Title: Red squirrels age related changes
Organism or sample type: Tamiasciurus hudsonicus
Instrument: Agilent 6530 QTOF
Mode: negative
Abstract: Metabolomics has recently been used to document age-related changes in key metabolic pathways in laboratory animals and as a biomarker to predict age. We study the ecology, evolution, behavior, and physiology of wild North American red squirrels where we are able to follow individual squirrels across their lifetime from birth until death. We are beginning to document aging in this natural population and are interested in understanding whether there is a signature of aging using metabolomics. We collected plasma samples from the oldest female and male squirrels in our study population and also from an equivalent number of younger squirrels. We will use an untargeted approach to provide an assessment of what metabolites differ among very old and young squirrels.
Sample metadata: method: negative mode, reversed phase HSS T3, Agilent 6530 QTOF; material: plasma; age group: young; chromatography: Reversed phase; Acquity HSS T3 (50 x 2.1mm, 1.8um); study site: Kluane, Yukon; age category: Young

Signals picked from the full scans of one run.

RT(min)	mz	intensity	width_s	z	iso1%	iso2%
22.97	759.452	1.1e3	4	-	-	-
22.97	380.175	1.0e3	2	-	-	-
22.98	669.578	4.6e3	3	1	49	-
22.98	655.408	3.9e3	4	1	46	73
22.98	411.119	2.9e3	4	1	24	34
22.98	479.193	2.1e3	7	-	-	-
22.99	665.430	6.2e3	5	1	48	47
22.99	468.182	3.9e3	6	-	-	-
22.99	832.644	3.6e3	3	-	-	-
22.99	423.148	1.4e3	5	-	-	-
23.00	586.364	5.9e3	3	1	42	44
23.00	508.337	2.4e3	3	-	-	-
23.00	469.179	1.9e3	6	-	-	-
23.00	486.212	1.5e3	11	-	-	-
23.00	585.183	1.4e3	5	-	-	-
23.00	553.195	1.3e3	5	-	-	-
23.00	547.182	1.2e3	4	-	-	-
23.00	433.176	1.0e3	5	-	-	-
23.00	471.347	3.1e3	4	1	36	-
23.00	678.449	2.4e3	3	1	49	-
23.00	323.216	1.2e3	7	-	-	-
23.00	452.206	1.1e3	5	-	-	-
23.01	471.159	1.8e3	5	-	-	-
23.01	558.333	1.2e3	7	-	-	-
23.02	445.202	1.8e3	4	-	-	-
23.02	473.362	1.7e3	7	1	44	-
23.02	148.928	1.3e3	5	-	-	-
23.03	477.301	1.5e3	3	-	-	-
23.03	601.515	1.3e3	5	-	-	-
23.04	622.410	3.1e3	3	1	36	-
23.04	516.157	1.7e3	4	-	-	-
23.04	956.981	1.2e3	3	-	-	-
23.04	384.935	1.2e3	15	-	-	-
23.05	428.193	1.5e3	8	-	-	-
23.05	569.366	1.5e3	12	-	-	-
23.05	369.238	1.3e3	4	-	-	-
23.05	353.272	1.2e3	3	-	-	-
23.05	835.534	1.2e3	15	1	49	-
23.05	459.331	1.0e3	2	-	-	-
23.05	446.199	1.0e3	6	-	-	-
23.05	442.203	5.5e3	4	-	-	-
23.05	337.234	4.2e3	3	-	-	-
23.05	615.538	3.4e3	5	1	42	-
23.05	407.155	3.1e3	2	-	-	-
23.05	398.179	2.4e3	3	-	-	-
23.05	666.450	1.6e3	3	-	-	-
23.05	180.973	1.4e3	19	-	-	-
23.05	315.255	1.3e3	4	-	-	-
23.05	388.149	1.2e3	4	-	-	-
23.05	418.181	1.2e3	3	-	-	-
23.06	456.193	2.0e3	2	-	-	-
23.06	512.204	1.3e3	7	1	40	42
23.06	131.044	1.3e3	6	-	-	-
23.07	480.218	3.6e3	3	1	46	-
23.07	455.198	3.1e3	3	-	-	-
23.07	375.252	2.8e3	3	-	-	-
23.07	445.194	2.4e3	3	-	-	-
23.07	653.555	2.2e3	3	1	49	-
23.07	316.945	1.0e3	8	-	-	-
23.08	433.230	1.4e3	5	-	-	-
23.08	436.193	1.4e3	4	-	-	-
23.09	474.208	1.4e3	7	-	-	-
23.09	516.153	1.4e3	8	-	-	-
23.09	423.226	1.2e3	10	-	-	-
23.09	832.536	1.2e3	10	1	80	-
23.09	518.153	1.2e3	7	-	-	-
23.10	192.928	3.1e3	14	-	-	-
23.10	669.455	1.5e3	3	-	-	-
23.10	595.307	1.2e3	5	-	-	-
23.11	203.973	1.4e3	12	-	-	-
23.11	159.947	1.4e3	13	-	-	-
23.11	881.521	1.1e3	15	-	-	-
23.12	129.936	3.0e3	13	-	-	-
23.12	148.932	1.6e3	12	-	-	-
23.12	930.541	1.4e3	21	-	-	-
23.12	130.877	1.1e3	12	-	-	-
23.12	741.521	1.1e3	12	-	-	-
23.13	357.280	5.4e3	3	1	36	-
23.13	173.926	4.0e3	10	-	-	-
23.13	295.264	3.4e3	4	1	21	-
23.13	138.894	2.5e3	9	-	-	-
23.13	231.931	2.4e3	14	-	-	-
23.13	215.032	1.6e3	30	-	-	-
23.13	128.881	1.1e3	13	-	-	-
23.14	101.935	4.5e3	80	-	-	-
23.14	173.957	3.1e3	9	-	-	-
23.14	102.948	2.3e3	16	-	-	-
23.14	595.291	1.1e3	8	-	-	-
23.15	459.327	3.4e3	3	1	38	-
23.15	495.304	2.9e3	3	1	49	-
23.15	610.408	2.8e3	3	1	38	-
23.15	182.900	1.6e3	13	-	-	-
23.15	954.540	1.6e3	55	-	-	-
23.15	242.944	1.5e3	23	-	-	-
23.15	858.538	1.3e3	6	-	-	-
23.15	218.954	1.7e3	15	-	-	-
23.15	499.379	1.6e3	10	1	40	-
23.15	115.956	1.0e3	11	-	-	-
23.16	184.899	1.3e3	13	-	-	-
23.17	953.537	2.4e3	54	-	-	-
